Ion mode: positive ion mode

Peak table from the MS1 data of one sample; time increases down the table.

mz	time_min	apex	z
575.522	17.37	4.7e1	-
698.652	17.37	4.3e1	-
546.501	17.37	2.8e1	-
433.327	17.37	2.4e1	-
493.438	17.37	1.9e1	-
331.212	17.37	1.3e1	-
595.594	17.38	5.7e1	-
273.165	17.38	5.7e1	-
601.526	17.38	5.1e1	-
413.265	17.38	4.2e1	-
532.475	17.38	3.8e1	-
537.917	17.38	2.7e1	-
468.439	17.38	1.7e1	-
365.889	17.38	1.4e1	-
501.855	17.38	1.2e1	-
670.619	17.39	5.2e1	-
589.534	17.39	5.2e1	-
704.691	17.39	6.3e1	-
603.554	17.39	6.0e1	-
520.481	17.39	3.6e1	-
304.974	17.39	3.4e1	-
498.905	17.39	3.3e1	-
507.444	17.39	2.0e1	-
796.769	17.39	1.6e1	-
633.470	17.39	1.5e1	-
675.657	17.40	5.7e1	-
338.334	17.40	3.9e1	-
597.612	17.40	3.9e1	-
653.667	17.40	3.8e1	-
521.481	17.40	2.6e1	-
504.441	17.40	1.9e1	-
684.639	17.41	4.4e1	-
535.495	17.41	3.8e1	-
496.484	17.41	2.8e1	-
146.980	17.41	2.6e1	-
536.515	17.42	6.1e1	-
611.620	17.42	4.8e1	-
627.545	17.42	3.4e1	-
506.469	17.42	2.9e1	-
518.463	17.42	2.8e1	-
492.460	17.42	2.2e1	-
749.443	17.42	2.1e1	-
657.606	17.43	5.2e1	-
698.660	17.43	4.2e1	-
537.503	17.43	4.1e1	-
639.658	17.43	3.9e1	-
569.578	17.43	3.7e1	-
555.562	17.43	3.5e1	-
542.563	17.43	2.8e1	-
663.467	17.43	1.7e1	-
659.611	17.44	5.6e1	-
1221.754	17.44	5.3e1	-
534.501	17.44	4.7e1	-
732.720	17.44	3.5e1	-
933.489	17.44	3.4e1	-
703.687	17.44	3.3e1	-
570.596	17.44	3.3e1	-
747.406	17.44	2.8e1	-
498.499	17.44	2.7e1	-
530.455	17.44	2.5e1	-
628.584	17.45	5.3e1	-
673.636	17.45	5.2e1	-
671.623	17.45	4.8e1	-
600.531	17.45	4.8e1	-
1221.730	17.45	4.8e1	-
601.542	17.45	4.2e1	-
549.502	17.45	4.2e1	-
965.413	17.45	2.7e1	-
533.466	17.45	2.5e1	-
560.509	17.45	5.2e1	-
522.501	17.45	4.9e1	-
671.607	17.45	4.7e1	-
687.647	17.45	3.9e1	-
585.506	17.45	3.1e1	-
527.530	17.45	2.7e1	-
563.524	17.46	5.2e1	-
549.513	17.46	4.6e1	-
545.481	17.46	2.7e1	-
480.450	17.46	1.9e1	-
217.105	17.46	1.8e1	-
591.556	17.47	5.8e1	-
709.673	17.47	4.1e1	-
612.542	17.47	3.8e1	-
186.144	17.47	3.1e1	-
725.660	17.47	2.7e1	-
656.606	17.48	5.6e1	-
710.675	17.48	4.5e1	-
774.751	17.48	2.7e1	-
585.613	17.48	2.0e1	-
567.566	17.49	5.6e1	-
591.565	17.49	5.3e1	-
526.533	17.49	5.3e1	-
597.607	17.49	5.2e1	-
641.577	17.49	4.6e1	-
728.681	17.49	4.2e1	-
726.682	17.49	3.4e1	-
229.138	17.49	3.4e1	-
556.581	17.49	3.1e1	-
584.505	17.49	2.7e1	-
761.725	17.49	2.2e1	-
493.454	17.49	1.8e1	-
355.284	17.49	1.5e1	-
485.353	17.49	1.3e1	-
603.549	17.50	5.5e1	-
700.652	17.50	5.1e1	-
586.517	17.50	4.9e1	-
683.622	17.50	4.3e1	-
573.500	17.50	3.3e1	-
711.657	17.50	3.2e1	-
514.523	17.50	3.0e1	-
702.853	17.50	2.3e1	-
543.455	17.50	2.2e1	-
812.795	17.50	1.2e1	-
273.163	17.50	5.1e1	-
535.499	17.50	4.3e1	-
587.522	17.50	4.3e1	-
724.688	17.50	4.0e1	-
627.558	17.50	4.0e1	-
401.938	17.50	3.2e1	-
547.489	17.50	3.2e1	-
531.471	17.50	2.9e1	-
686.654	17.51	5.6e1	-
661.631	17.51	5.5e1	-
570.580	17.51	4.0e1	-
469.924	17.51	3.6e1	-
750.724	17.51	3.6e1	-
528.542	17.51	3.1e1	-
496.481	17.51	3.1e1	-
542.560	17.51	3.1e1	-
505.456	17.51	2.2e1	-
583.488	17.51	2.0e1	-
490.430	17.51	1.8e1	-
663.647	17.52	6.0e1	-
577.545	17.52	5.4e1	-
551.524	17.52	4.8e1	-
413.275	17.52	4.5e1	-
539.530	17.52	4.1e1	-
549.501	17.52	3.8e1	-
537.515	17.52	3.2e1	-
523.496	17.52	2.9e1	-
507.460	17.52	2.5e1	-
886.620	17.52	2.0e1	-
452.412	17.52	1.3e1	-
695.668	17.53	5.5e1	-
669.611	17.53	4.6e1	-
712.666	17.53	4.2e1	-
510.498	17.53	4.2e1	-
561.505	17.53	3.9e1	-
512.517	17.53	3.6e1	-
762.736	17.53	3.4e1	-
496.472	17.53	3.4e1	-
197.974	17.53	1.8e1	-
427.305	17.53	1.6e1	-
147.929	17.53	1.1e1	-
698.638	17.54	4.7e1	-
611.620	17.54	4.0e1	-
741.866	17.54	2.3e1	-
684.630	17.55	6.0e1	1
536.518	17.55	5.9e1	-
579.555	17.55	5.7e1	-
659.614	17.55	5.6e1	-
569.570	17.55	3.6e1	-
583.591	17.55	3.2e1	-
756.707	17.55	2.4e1	-
785.724	17.55	2.4e1	-
716.683	17.56	5.8e1	-
600.542	17.56	5.7e1	-
565.545	17.56	5.1e1	-
129.988	17.56	5.1e1	-
614.551	17.56	5.0e1	-
567.564	17.56	4.8e1	-
643.587	17.56	4.7e1	-
553.546	17.56	4.6e1	-
1022.656	17.56	4.0e1	-
495.456	17.56	2.0e1	-
514.532	17.56	1.9e1	-
452.419	17.56	1.3e1	-
581.575	17.56	5.8e1	-
617.571	17.56	5.5e1	-
441.302	17.56	5.1e1	1
522.496	17.56	4.7e1	-
714.684	17.56	3.9e1	-
587.507	17.56	3.7e1	-
539.523	17.56	3.6e1	-
508.481	17.56	3.4e1	-
520.476	17.56	3.3e1	-
667.696	17.56	2.3e1	-
615.553	17.57	4.4e1	-
726.670	17.57	4.4e1	-
182.191	17.57	4.3e1	-
625.636	17.57	3.7e1	-
506.462	17.57	2.3e1	-
654.600	17.58	5.7e1	-
595.583	17.58	5.7e1	-
707.704	17.58	3.3e1	-
571.491	17.58	3.2e1	-
470.466	17.58	1.3e1	-
704.692	17.59	5.6e1	-
651.647	17.59	5.3e1	-
718.699	17.59	4.7e1	-
